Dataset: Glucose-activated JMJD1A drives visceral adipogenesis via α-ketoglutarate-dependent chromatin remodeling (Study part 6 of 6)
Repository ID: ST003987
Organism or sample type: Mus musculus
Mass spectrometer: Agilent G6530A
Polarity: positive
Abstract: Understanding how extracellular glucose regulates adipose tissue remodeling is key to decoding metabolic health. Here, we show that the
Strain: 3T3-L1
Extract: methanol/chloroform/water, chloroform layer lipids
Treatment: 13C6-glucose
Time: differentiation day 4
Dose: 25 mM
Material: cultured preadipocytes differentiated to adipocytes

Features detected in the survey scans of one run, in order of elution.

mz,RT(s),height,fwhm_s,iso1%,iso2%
279.160,65,6.3e2,31,-,-
429.072,66,4.7e2,19,-,-
156.078,66,3.6e2,7,-,-
455.060,66,3.5e2,16,-,-
372.150,66,3.2e2,10,-,-
163.132,66,3.2e2,7,-,-
144.104,66,3.1e2,17,-,-
297.088,66,2.8e2,4,-,-
593.175,66,7.4e2,19,-,-
403.112,66,6.0e2,29,27,-
209.085,67,4.4e2,7,-,-
366.373,67,3.5e2,24,-,-
133.088,67,2.9e2,7,-,-
117.098,67,2.8e2,12,-,-
130.088,68,3.4e2,15,-,-
252.188,68,8.3e2,54,-,-
185.115,68,4.3e2,5,-,-
627.164,69,3.2e2,11,29,-
386.269,69,3.2e2,19,-,-
148.096,70,3.4e2,6,-,-
293.097,70,3.2e2,9,-,-
437.102,71,1.2e3,47,26,-
101.062,71,3.3e2,6,-,-
400.284,72,3.2e2,13,-,-
436.105,72,7.1e2,36,-,-
420.127,72,5.5e2,9,-,-
225.197,72,5.1e2,11,-,-
231.065,73,5.8e2,38,-,-
854.057,73,4.2e2,42,-,-
122.087,73,2.9e2,7,-,-
393.337,74,1.1e3,45,-,-
365.358,75,3.4e2,22,-,-
517.093,75,3.0e2,3,-,-
163.076,75,2.9e2,8,-,-
148.095,76,3.0e2,5,-,-
309.039,76,3.0e2,13,-,-
173.066,76,2.9e2,13,-,-
133.086,77,4.5e2,7,-,-
207.160,77,3.4e2,9,-,-
119.090,78,7.0e2,105,-,-
